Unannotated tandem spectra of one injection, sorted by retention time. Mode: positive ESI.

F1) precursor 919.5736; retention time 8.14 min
(919.5658 999)
(651.2807 943)
(856.9197 777)
(713.9378 680)
(390.9730 666)
(354.8909 638)
(283.0192 624)
(508.8947 624)
(574.2214 624)
(593.2690 624)
(856.5527 624)
(321.9323 611)
(652.7953 611)
(373.1057 597)
(507.4006 597)
(675.9734 597)
(826.7695 597)
(273.1846 583)
(491.3355 583)
(684.0184 569)
(517.1718 555)
(838.0132 555)
(901.4327 541)
(421.2229 527)
(562.2462 527)
(877.9587 527)
(797.2322 513)
(398.8719 500)
(575.2426 500)
(789.9819 500)
(833.9791 500)
(158.9646 486)
(262.1815 486)
(510.2876 486)
(583.4299 486)
(226.9468 444)

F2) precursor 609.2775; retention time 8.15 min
(609.2719 999)
(559.2399 88)
(521.2561 84)
(531.2383 76)
(591.2554 71)
(409.1431 61)
(313.2660 53)
(532.2410 51)
(494.2538 48)
(607.3777 48)
(196.1116 42)
(593.2653 41)
(531.3773 40)
(303.2668 39)
(471.1339 38)
(560.2566 38)
(420.2392 37)
(501.8299 37)
(489.2732 36)
(182.0462 35)
(285.2169 35)
(559.0417 35)
(116.0548 34)
(124.1041 34)
(236.0959 34)
(391.2016 34)
(499.2057 34)
(463.2052 33)
(324.1362 32)
(349.2518 32)
(138.0569 32)
(226.9512 32)
(251.1334 32)
(276.9348 32)
(280.1070 32)
(330.9769 32)

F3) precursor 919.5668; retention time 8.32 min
(789.9958 999)
(799.8019 883)
(919.5762 883)
(780.1718 825)
(792.2769 825)
(633.2976 782)
(211.0352 739)
(362.9146 724)
(531.2206 709)
(622.2986 709)
(226.9450 680)
(363.9999 652)
(544.0922 652)
(564.2581 652)
(375.1960 637)
(465.1042 637)
(537.2195 637)
(509.3434 622)
(505.2370 608)
(533.1766 608)
(504.3873 579)
(562.2535 579)
(679.1956 579)
(445.0683 565)
(492.8805 536)
(591.2578 536)
(326.9153 521)
(397.3824 521)
(487.3241 521)
(496.3066 521)
(521.2623 521)
(677.9564 521)
(158.9594 507)
(476.2319 507)
(505.4204 507)
(508.5396 507)

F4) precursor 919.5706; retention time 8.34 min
(580.2422 999)
(841.5205 931)
(192.0686 864)
(437.2262 830)
(447.3939 813)
(534.1981 728)
(551.2474 728)
(303.9731 711)
(624.2746 711)
(242.9280 694)
(291.1195 694)
(475.2253 694)
(556.8090 677)
(594.2449 677)
(179.1814 660)
(376.3263 660)
(790.0272 660)
(421.1863 643)
(591.2494 643)
(646.9705 643)
(706.3056 626)
(739.0769 626)
(783.8240 626)
(778.7168 610)
(884.4525 610)
(677.9935 593)
(593.2498 491)

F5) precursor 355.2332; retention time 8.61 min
(353.2650 999)
(220.9379 982)
(288.9212 816)
(287.2036 674)
(313.2941 574)
(336.3489 574)
(332.3057 558)
(353.3214 516)
(333.2902 474)
(145.1093 458)
(272.1134 458)
(261.1642 450)
(316.7361 450)
(345.7566 441)
(303.1913 433)
(301.2068 416)
(288.1860 400)
(295.2878 391)
(335.2985 391)
(114.0799 383)
(290.1830 383)
(309.2218 383)
(318.1794 383)
(319.1636 383)
(327.2217 383)
(339.2881 383)
(202.0766 374)
(324.8102 374)
(333.0478 374)
(340.0658 374)
(247.1560 366)
(272.8099 366)
(296.0167 366)
(129.0731 358)
(212.8116 358)
(182.0463 350)

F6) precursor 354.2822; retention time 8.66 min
(354.2771 999)
(288.9203 211)
(331.2965 87)
(352.3042 87)
(307.8782 83)
(313.0405 81)
(220.9335 80)
(340.2444 79)
(117.0708 76)
(220.9599 75)
(211.0376 73)
(326.2024 68)
(223.8744 66)
(297.2944 66)
(121.1042 64)
(253.3010 64)
(277.2154 64)
(208.7739 63)
(336.2325 62)
(343.2369 62)
(127.1286 60)
(285.1385 60)
(331.1604 60)
(111.0597 59)
(123.1123 59)
(313.2899 59)
(351.2882 59)
(259.8622 58)
(315.0934 58)
(161.0942 56)
(293.2926 56)
(223.0591 55)
(233.8861 55)
(319.2941 55)
(225.0329 54)
(139.0357 52)

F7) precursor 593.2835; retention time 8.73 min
(593.2749 999)
(533.2509 78)
(534.2570 64)
(505.2216 30)
(461.2288 23)
(460.2225 19)
(591.3868 15)
(462.2301 12)
(562.3599 12)
(459.2156 12)
(520.2470 11)
(561.2496 10)
(448.2238 10)
(578.2401 10)
(591.4210 9)
(591.4988 9)
(562.3024 9)
(590.4305 9)
(413.0388 8)
(487.2291 8)
(491.2380 8)
(562.8206 8)
(591.1944 8)
(565.2761 8)
(184.8916 8)
(316.6713 8)
(446.2114 8)
(506.2204 7)
(591.1354 7)
(226.9510 7)
(246.2705 7)
(493.2575 7)
(541.6565 7)
(564.2453 7)
(374.1859 7)
(392.2916 7)

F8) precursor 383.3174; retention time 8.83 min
(383.3132 999)
(295.1916 152)
(331.2139 129)
(313.2024 116)
(95.0839 111)
(296.2033 100)
(249.9831 75)
(381.2375 68)
(190.9748 67)
(381.3552 67)
(126.1388 63)
(363.3622 63)
(213.1666 60)
(165.1645 57)
(191.9829 57)
(251.0637 57)
(361.2406 56)
(335.1756 55)
(341.1710 55)
(375.0842 55)
(137.1275 54)
(222.0678 54)
(147.1158 52)
(225.1453 52)
(341.2078 52)
(150.1342 51)
(193.1921 51)
(123.1192 50)
(354.2010 50)
(149.1335 49)
(161.0390 49)
(380.2868 49)
(381.1024 49)
(159.1176 48)
(229.9039 48)
(301.3515 48)

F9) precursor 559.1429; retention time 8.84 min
(301.2126 999)
(302.2125 240)
(509.4018 63)
(433.8901 55)
(517.4120 53)
(531.4408 51)
(238.9484 50)
(245.1322 50)
(216.9603 49)
(297.2607 49)
(247.1244 48)
(331.1974 48)
(488.3176 46)
(367.2310 44)
(460.4457 44)
(215.0997 43)
(428.2905 43)
(275.1552 42)
(482.2930 42)
(222.9258 41)
(351.7255 41)
(423.2348 41)

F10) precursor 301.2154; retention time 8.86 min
(258.2498 999)
(240.2440 344)
(257.2435 221)
(275.2556 187)
(259.2571 184)
(256.1922 167)
(299.3333 146)
(102.0604 126)
(192.1814 119)
(138.9608 116)
(139.1532 112)
(135.1163 109)
(153.1266 107)
(112.0816 102)
(113.1334 99)
(222.2338 99)
(258.1872 99)
(166.1635 95)
(239.2410 95)
(103.0905 92)
(275.0890 87)
(202.1869 85)
(220.2088 85)
(276.2589 85)

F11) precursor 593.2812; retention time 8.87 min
(593.2740 999)
(295.1936 566)
(331.2154 535)
(313.2057 515)
(551.4363 386)
(591.5010 335)
(552.4255 245)
(296.1974 170)
(591.4304 153)
(569.4469 132)
(534.2378 131)
(332.2202 129)
(533.2528 127)
(577.4077 107)
(505.2366 104)
(350.2225 97)
(249.1056 92)
(493.9147 91)
(590.4789 89)
(513.2766 84)
(309.2456 80)
(310.1564 78)
(506.2457 78)
(570.4693 78)
(591.3839 75)
(131.0522 73)
(374.2940 73)
(441.3344 73)
(446.3159 73)
(315.2034 72)
(269.1168 70)
(313.9678 70)
(270.2838 69)
(349.2306 69)
(411.3662 69)
(477.2223 69)

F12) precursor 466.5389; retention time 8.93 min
(466.5328 999)
(408.2312 42)
(196.9872 39)
(464.3546 37)
(204.0785 36)
(315.2527 35)
(302.2096 34)
(204.1183 33)
(443.1581 33)
(335.2954 32)
(350.8185 32)
(424.7301 32)
(462.1678 32)
(464.3115 32)
(320.0558 30)
(301.2005 29)
(325.1394 29)
(303.0188 29)
(425.4934 28)
(436.9213 28)
(463.3940 28)
(165.1208 27)
(242.2808 27)
(343.7378 27)
(282.1353 27)
(366.1976 27)
(457.1154 27)
(258.2478 26)
(341.2367 26)
(442.1667 26)
(447.1655 26)
(312.1961 25)
(400.2636 25)
(419.2349 25)
(422.7593 25)
(427.1619 25)

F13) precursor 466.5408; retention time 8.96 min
(466.5341 999)
(463.3975 49)
(109.1009 47)
(398.7678 42)
(443.2472 42)
(206.1337 38)
(327.2892 35)
(235.1085 35)
(297.2706 35)
(341.6744 34)
(257.2444 33)
(288.9223 33)
(407.2747 33)
(242.2844 33)
(402.3011 33)
(212.1525 31)
(268.1315 31)
(431.1988 31)
(442.1625 31)
(456.4901 31)
(444.1551 30)
(185.0497 29)
(211.1448 29)
(391.3619 29)
(387.7987 29)
(182.8685 27)
(397.0208 27)
(140.0821 27)
(145.0202 27)
(299.1335 27)
(331.2295 27)
(135.0584 26)
(141.9541 26)
(151.0719 26)
(215.9643 26)
(355.1939 26)

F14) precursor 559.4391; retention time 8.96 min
(301.2117 999)
(302.2122 239)
(557.3909 186)
(161.0590 157)
(277.1924 152)
(519.5272 139)
(481.2905 137)
(556.8259 134)
(187.1459 124)
(432.3858 109)
(331.1788 107)
(525.3185 107)
(363.1265 104)
(556.2999 102)
(512.2622 97)
(173.1263 94)
(229.1588 94)
(513.0999 94)
(449.3864 92)
(540.2587 92)
(237.1577 89)
(246.2487 89)
(493.2997 89)
(303.2129 87)
(315.0972 87)
(447.7802 87)
(448.1720 87)
(518.9965 87)
(545.4644 77)

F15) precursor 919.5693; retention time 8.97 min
(919.5652 999)
(789.9831 666)
(659.2870 572)
(678.9561 546)
(273.3123 512)
(595.6263 487)
(214.0876 478)
(617.2658 478)
(342.3075 461)
(301.2214 452)
(407.2599 444)
(489.3291 435)
(635.4574 435)
(236.1601 427)
(243.9398 418)
(828.4798 410)
(508.2562 401)
(381.1912 367)
(494.5560 367)
(499.1568 367)
(587.2522 359)
(828.1705 359)
(917.6686 359)
(474.2149 350)
(902.5404 350)
(350.8148 341)
(449.3821 341)
(482.7470 341)
(504.2034 341)
(531.2474 341)
(611.2869 341)
(637.2298 341)
(846.0454 341)
(900.9230 341)
(361.2817 333)
(840.7449 333)

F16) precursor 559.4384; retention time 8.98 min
(301.2089 999)
(559.4308 999)
(302.2172 336)
(182.7878 86)
(320.2447 82)
(335.1789 80)
(518.0584 80)
(322.7679 76)
(355.0627 75)
(255.2309 73)
(220.9271 71)
(252.1322 71)
(307.0862 71)
(138.0939 69)
(268.0794 69)
(522.9991 69)
(535.4028 69)
(556.3235 69)
(492.1599 66)
(226.9466 65)
(292.1555 65)
(541.0826 65)
(255.2086 63)
(301.1335 61)
(461.2057 61)
(540.1570 61)
(76.9308 59)
(123.0638 59)
(158.9749 59)
(207.0980 59)
(361.7473 59)
(113.9351 58)
(279.1744 58)
(361.9669 58)
(538.4376 58)
(237.1517 56)

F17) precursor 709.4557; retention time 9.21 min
(709.4482 999)
(705.5053 171)
(707.4802 153)
(706.6502 150)
(707.6302 144)
(437.1840 128)
(475.1823 128)
(270.0425 126)
(707.5127 126)
(541.8856 119)
(407.3323 112)
(469.3861 110)
(573.1668 110)
(577.9294 110)
(503.3251 105)
(273.0896 103)
(369.3595 103)
(521.3635 103)
(314.2756 101)
(407.2681 101)
(521.1635 101)
(642.2412 101)
(693.5631 101)
(220.9278 99)
(292.1837 97)
(331.2162 97)
(605.4199 97)
(645.4583 97)
(707.4267 97)
(258.8889 94)
(276.9250 94)
(377.1540 94)
(415.1385 94)
(486.2229 94)
(706.4532 94)
(184.9610 92)

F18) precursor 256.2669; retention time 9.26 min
(256.2637 999)
(195.1399 99)
(101.0477 97)
(97.1033 91)
(201.1890 91)
(112.1113 87)
(118.0509 87)
(215.2079 80)
(109.0617 76)
(139.1511 76)
(197.0240 76)
(114.8933 72)
(237.1797 72)
(193.1818 68)
(198.1347 68)
(231.0537 50)

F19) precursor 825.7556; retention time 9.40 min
(413.3805 999)
(414.3850 368)
(380.0198 92)
(550.3166 92)
(132.8497 89)
(151.0773 87)
(397.3752 87)
(110.0679 84)
(226.9537 82)
(465.2898 82)
(301.2589 80)
(352.1482 80)
(617.2630 79)
(111.1168 77)
(159.1116 77)
(263.1238 77)
(365.1408 77)
(575.4247 77)
(539.1323 75)
(412.1833 74)
(588.2965 74)
(435.2229 72)
(174.1367 70)
(461.4380 70)
(185.9585 69)
(764.8496 69)
(375.1736 67)
(396.3720 67)
(411.3719 67)
(191.0908 65)
(468.8774 65)
(822.6550 65)
(825.7579 65)
(109.0681 64)
(231.1737 64)
(254.1390 64)

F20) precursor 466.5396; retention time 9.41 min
(466.5370 999)
(408.2010 22)
(243.2951 20)
(158.9675 19)
(279.7413 18)
(409.2328 18)
(262.9434 16)
(352.1076 16)
(405.3869 16)
(270.3078 16)
(331.8435 16)
(359.9492 16)
(369.2490 16)
(463.4002 15)
(181.0490 15)
(341.3082 14)
(375.2859 14)
(456.1054 14)
(194.1351 14)
(288.9205 14)
(394.8642 14)
(412.1838 14)
(443.2493 14)
(135.0546 13)
(380.0591 13)
(464.3438 13)
(186.0809 13)
(318.8336 13)
(421.0933 13)
(463.3507 13)
(207.0989 13)
(278.1987 13)
(351.9321 13)
(379.8729 13)
(384.2419 13)
(434.6797 13)

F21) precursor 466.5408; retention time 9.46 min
(242.2879 999)
(214.2526 659)
(307.8623 638)
(456.1209 638)
(368.8539 510)
(133.1042 478)
(464.4091 457)
(179.1465 436)
(448.4424 436)
(463.4317 414)
(333.0074 393)
(312.1896 382)
(446.2281 372)

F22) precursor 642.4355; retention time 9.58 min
(207.1008 999)
(226.9503 946)
(640.4370 740)
(639.9532 541)
(442.8731 473)
(640.5906 458)
(306.1243 419)
(386.2325 381)
(217.1213 374)
(495.3088 374)
(639.4981 374)
(235.1360 359)
(370.8477 359)
(197.1241 351)
(233.1046 351)
(121.1065 343)
(631.9374 343)
(338.2578 335)
(349.1839 335)
(462.8057 335)
(573.8626 335)
(519.3601 328)
(631.4249 328)
(158.9567 320)
(510.8577 320)
(640.6738 320)
(193.0874 313)
(263.1326 313)
(279.1909 313)
(321.2392 313)
(611.3854 313)
(325.1969 305)
(325.3046 305)
(407.3189 305)
(492.8799 305)
(625.5033 305)

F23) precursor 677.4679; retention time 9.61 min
(677.4633 999)
(675.5159 338)
(547.3923 155)
(263.1218 150)
(226.9531 142)
(642.9130 129)
(264.1328 128)
(573.4143 128)
(362.9276 113)
(375.1745 113)
(519.3696 113)
(322.1427 112)
(644.4605 110)
(289.1493 108)
(641.4254 103)
(643.4498 100)
(407.2865 99)
(575.3916 99)
(587.4323 99)
(659.4641 97)
(185.0445 87)
(223.1304 87)
(546.4318 87)
(230.0396 86)
(340.3552 86)
(628.8273 86)
(424.2302 82)
(434.4374 82)
(660.4405 82)
(421.0263 81)
(607.4277 81)
(137.0528 79)
(183.0302 79)
(371.1739 79)
(673.5095 79)
(211.0669 78)

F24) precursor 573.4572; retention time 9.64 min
(571.4868 999)
(437.1967 674)
(222.9497 662)
(353.2615 626)
(541.3427 601)
(283.2569 590)
(386.2409 542)
(280.1501 529)
(571.5438 529)
(285.2368 493)
(461.4116 469)
(551.4153 469)
(571.4067 469)
(349.2700 457)
(524.4849 457)
(135.0494 445)
(559.4224 433)
(571.4487 433)
(320.1490 421)
(570.3889 349)

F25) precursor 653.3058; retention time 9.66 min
(549.2900 999)
(489.3590 804)
(503.2498 796)
(651.4481 742)
(620.4172 663)
(465.2241 632)
(226.9522 625)
(567.2950 586)
(450.8296 554)
(566.2839 539)
(635.2772 539)
(603.4391 492)
(255.1866 461)
(149.0970 437)
(651.5053 437)
(146.1440 429)
(430.9221 406)
(455.9039 406)
(590.3458 406)
(386.1390 398)
(538.2764 398)
(628.3782 398)
(90.9871 390)
(537.2498 390)
(608.2550 390)
(587.3397 383)
(598.4088 383)
(651.7271 383)
(312.3090 367)
(492.2398 367)
(522.2954 367)
(415.7541 359)
(504.2352 359)
(514.8880 359)
(519.0333 359)
(314.1267 351)

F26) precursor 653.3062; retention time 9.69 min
(653.2964 999)
(566.2869 265)
(503.2462 221)
(593.2844 202)
(465.2200 190)
(565.2755 148)
(466.2284 135)
(651.4483 119)
(576.2599 115)
(650.5092 110)
(213.8261 106)
(550.2827 106)
(413.3878 100)
(371.2238 98)
(393.2867 98)
(490.3698 98)
(551.3152 98)
(552.2723 98)
(468.3899 96)
(504.2523 96)
(635.3133 96)
(502.3470 94)
(200.0219 90)
(452.2173 90)
(476.2106 90)
(489.3555 90)
(549.2829 88)
(211.0621 86)
(620.9370 86)
(651.4891 86)
(197.1106 85)
(407.2120 85)
(461.2232 85)
(492.2227 85)
(508.2468 85)
(523.3006 85)

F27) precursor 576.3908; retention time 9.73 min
(576.3845 999)
(573.4395 87)
(565.3951 84)
(306.8943 81)
(574.4302 73)
(573.9059 67)
(574.4645 66)
(323.2224 61)
(226.9515 58)
(53.0623 57)
(442.8686 56)
(314.2391 54)
(292.9013 50)
(336.7442 49)
(453.4084 48)
(439.3340 46)
(398.2079 45)
(444.8730 44)
(570.3574 44)
(237.1365 43)
(284.8904 43)
(388.2696 43)
(439.2631 43)
(565.9055 43)
(188.1003 42)
(324.2001 42)
(332.0816 41)
(158.9650 40)
(213.1540 40)
(246.1303 40)
(298.1569 40)
(336.2550 40)
(360.1329 40)
(360.8547 40)
(229.1499 39)
(299.9950 39)

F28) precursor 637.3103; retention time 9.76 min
(637.3015 999)
(560.2747 132)
(559.2701 115)
(226.9526 99)
(619.2904 94)
(362.9244 57)
(620.2908 55)
(587.2596 55)
(430.9151 50)
(549.2796 42)
(473.2354 40)
(635.4462 38)
(550.2870 32)
(477.2286 30)
(591.2910 30)
(422.2409 28)
(635.5167 27)
(543.2770 25)
(517.2222 23)
(474.2440 22)
(561.2822 22)
(341.3119 21)
(421.2304 21)
(313.2724 20)
(407.2157 20)
(382.6732 19)
(553.4164 19)
(381.2397 19)
(566.9018 19)
(171.1130 19)
(431.9182 19)
(588.2724 19)
(521.3570 18)
(578.2888 18)
(362.9710 18)
(515.2446 18)

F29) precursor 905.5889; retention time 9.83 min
(627.2787 999)
(567.2571 766)
(626.2723 689)
(628.2842 351)
(226.9510 261)
(903.5574 161)
(902.5366 129)
(568.2585 123)
(903.5989 115)
(629.2850 108)
(596.2529 105)
(158.9668 103)
(494.5580 92)
(607.2143 84)
(566.8846 81)
(362.9249 78)
(770.8507 76)
(630.2847 75)
(634.8826 74)
(553.2501 71)
(291.1664 69)
(845.5582 69)
(783.7930 68)
(816.7374 68)
(283.8832 65)
(607.2487 65)
(564.6215 64)
(702.8632 64)
(785.2996 64)
(561.6317 62)
(584.4870 62)
(849.0414 62)
(499.3660 59)
(901.6761 59)
(818.2682 57)
(825.7724 57)

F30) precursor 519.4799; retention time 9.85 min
(519.4736 999)
(226.9526 816)
(188.1002 774)
(516.8586 689)
(478.1982 661)
(517.3384 661)
(411.3338 647)
(64.9146 619)
(346.1963 605)
(306.9049 591)
(437.3751 591)
(184.8955 563)
(425.3334 563)
(210.1193 549)
(313.1676 549)
(328.8616 549)
(346.6705 535)
(381.3429 535)
(200.9572 520)
(243.9417 520)
(516.3233 520)

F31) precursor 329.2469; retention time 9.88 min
(286.2828 999)
(285.2726 436)
(327.3431 345)
(263.1252 340)
(287.2854 310)
(268.2723 292)
(304.2907 279)
(305.3137 279)
(198.0700 266)
(251.3128 253)
(152.0596 214)
(239.1822 214)
(169.8009 209)
(207.1783 209)
(289.2203 209)
(96.8621 201)
(255.8324 201)
(282.2860 201)
(125.0948 183)
(245.8868 183)
(257.2671 183)
(317.0934 183)
(167.1117 179)
(168.2122 179)
(270.2740 179)
(272.1063 179)
(198.0476 174)
(215.1989 170)
(229.1048 170)
(125.0324 166)
(295.1436 166)
(317.1820 166)
(324.2252 166)
(123.1166 161)
(133.0008 161)
(224.2144 161)

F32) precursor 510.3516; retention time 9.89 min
(508.5427 999)
(508.3527 298)
(507.3646 250)
(254.1479 238)
(263.2410 226)
(463.3144 214)
(275.1782 209)
(444.8624 201)
(508.2612 197)
(500.3587 193)
(164.0842 189)
(293.1568 177)
(373.2206 177)
(441.2928 177)
(507.7991 177)
(508.7280 177)
(319.2199 169)
(435.3132 169)
(399.2413 165)
(210.1137 161)
(442.8789 161)
(253.2463 157)
(313.2700 157)
(242.2797 153)
(273.1448 153)
(421.2387 153)
(471.4180 153)
(507.4290 153)
(239.2561 149)
(284.2994 149)
(318.8253 149)
(329.2657 149)
(481.8296 149)
(282.2827 145)
(391.1930 145)
(315.8187 141)

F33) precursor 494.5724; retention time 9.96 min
(494.5664 999)
(226.9508 166)
(362.9289 132)
(479.3734 84)
(158.9621 72)
(492.5543 60)
(208.8635 48)
(288.9219 46)
(491.4129 46)
(242.2852 44)
(241.1436 43)
(384.2601 35)
(220.9273 34)
(489.7877 34)
(471.8030 33)
(241.2059 32)
(172.2033 32)
(245.1290 32)
(381.8293 32)
(264.7821 31)
(121.1044 30)
(382.8295 30)
(446.4466 30)
(166.0867 29)
(430.9215 29)
(453.3229 29)
(241.2523 29)
(249.1561 28)
(408.8553 27)
(491.2645 27)
(112.1217 27)
(239.2342 27)
(321.8678 27)
(385.3494 27)
(454.3329 27)
(243.2877 26)

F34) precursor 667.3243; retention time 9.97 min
(549.2833 999)
(450.2708 606)
(226.9594 533)
(665.5119 493)
(567.2925 460)
(269.2379 446)
(503.2253 446)
(550.2958 426)
(566.2875 426)
(664.5336 426)
(663.4807 413)
(664.5054 413)
(466.2328 406)
(465.2264 399)
(593.2775 393)
(422.2584 386)
(504.2411 386)
(238.2597 373)
(663.5217 366)
(652.3474 360)
(362.2855 353)
(649.2905 353)
(315.2001 340)
(443.9520 340)
(293.1331 333)
(157.1003 326)
(380.7877 326)
(521.2872 326)
(489.2241 320)
(536.4078 320)
(277.2110 313)
(386.9334 313)
(631.3006 313)
(193.0489 306)
(242.2766 306)
(520.2631 306)

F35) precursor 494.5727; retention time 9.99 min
(288.9263 999)
(226.9573 840)
(158.9671 602)
(325.1151 602)
(270.3137 591)
(294.9402 591)
(338.0609 591)
(479.3605 591)
(141.1611 522)
(239.2318 500)
(242.2812 500)
(300.9408 500)
(424.4317 488)
(440.9256 488)
(445.4048 488)
(171.8746 477)
(220.9305 477)
(475.3554 477)
(129.1522 465)
(313.2669 465)
(58.9792 454)
(211.0643 454)
(341.3074 454)
(453.3327 420)
(469.1743 420)
(480.3453 420)
(233.1629 409)
(241.1412 409)
(314.2823 409)
(428.8884 409)
(465.6721 409)
(489.8103 397)

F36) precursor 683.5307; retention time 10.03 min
(683.5220 999)
(665.5166 199)
(638.4838 182)
(226.9530 153)
(666.5155 129)
(612.4733 120)
(611.4639 110)
(595.4688 107)
(637.4785 107)
(681.5039 106)
(405.1315 101)
(596.4759 91)
(680.4803 84)
(556.4716 83)
(158.9634 78)
(473.3523 69)
(514.4017 65)
(597.4594 64)
(546.1651 61)
(667.5335 60)
(384.2213 56)
(220.9334 55)
(341.3036 53)
(636.4739 52)
(140.0471 51)
(287.1494 51)
(504.0300 51)
(139.0384 50)
(434.3299 50)
(175.1412 47)
(311.1601 47)
(473.3177 47)
(474.3810 47)
(539.3995 47)
(585.4363 47)
(150.0684 46)

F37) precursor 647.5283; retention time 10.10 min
(559.2710 999)
(587.2606 341)
(645.4717 304)
(633.3157 240)
(560.2751 236)
(158.9626 234)
(473.2366 223)
(634.3240 207)
(605.2706 176)
(549.2955 170)
(362.9290 168)
(588.2782 161)
(519.3721 159)
(407.2232 151)
(476.2393 147)
(531.2367 147)
(623.3198 145)
(647.5278 139)
(503.2496 132)
(149.0631 128)
(559.4555 124)
(226.9551 122)
(421.2187 122)
(578.2836 118)
(531.2989 112)
(577.2819 110)
(223.1384 108)
(450.8145 108)
(295.1609 105)
(429.3376 105)
(460.2196 103)
(487.2161 101)
(303.2620 99)
(447.3742 99)
(187.1408 97)
(198.0422 97)

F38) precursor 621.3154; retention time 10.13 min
(621.3076 999)
(561.2855 125)
(562.2881 71)
(460.2245 33)
(461.2305 33)
(593.2771 29)
(462.2357 19)
(533.2540 18)
(563.2917 17)
(146.1175 16)
(603.4514 12)
(473.2308 12)
(226.9489 10)
(594.3021 10)
(619.4426 9)
(575.2676 9)
(516.2541 8)
(590.2755 8)
(119.0846 7)
(488.2583 7)
(274.1854 7)
(505.2064 7)
(311.2957 7)
(603.5984 7)
(337.2303 7)
(515.2397 7)
(447.2094 6)
(362.9121 6)
(463.2358 6)
(273.1859 6)
(433.1929 6)
(459.2145 6)
(519.3864 6)
(534.2573 6)
(365.2410 6)
(543.2416 6)

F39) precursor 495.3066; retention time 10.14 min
(495.2996 999)
(226.9516 104)
(227.2107 39)
(493.5553 37)
(362.9183 34)
(241.2708 33)
(133.0307 31)
(242.2828 31)
(467.3131 29)
(270.3185 28)
(271.3222 27)
(388.9288 27)
(477.3966 27)
(492.5888 27)
(199.1444 26)
(357.0047 25)
(430.9097 24)
(158.9678 24)
(450.4846 23)
(470.0968 23)
(490.4134 23)
(294.9489 23)
(332.7930 22)
(409.3022 22)
(461.7064 22)
(492.4060 22)
(361.2708 22)
(392.8680 22)
(491.7587 22)
(493.3003 22)
(241.2028 20)
(427.2900 20)
(462.4509 20)
(492.5560 20)
(493.2605 20)

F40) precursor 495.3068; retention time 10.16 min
(495.3004 999)
(226.9508 77)
(462.7645 38)
(492.5542 38)
(270.0523 34)
(150.0955 34)
(363.2227 34)
(372.2878 33)
(444.3516 32)
(401.0500 31)
(492.7933 31)
(493.4199 31)
(470.3742 31)
(441.4195 30)
(330.9156 29)
(492.4399 29)
(139.1114 28)
(158.9649 28)
(299.0348 27)
(363.7924 27)
(414.2752 27)
(470.1066 27)
(232.9627 27)
(288.9210 26)
(408.4660 26)
(493.2397 26)
(273.2015 25)
(362.9254 25)
(246.8622 25)
(416.1490 25)
(460.4510 25)
(156.0447 24)
(193.0964 24)
(444.0453 24)
(447.7650 24)
(471.7782 24)

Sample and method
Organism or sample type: Cyanobacteria
Acquired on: maXis
Preparation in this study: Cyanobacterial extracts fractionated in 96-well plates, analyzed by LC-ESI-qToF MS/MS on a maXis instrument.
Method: LC-ESI-qToF MS/MS, maXis
Project: Cyanobacteria
MassIVE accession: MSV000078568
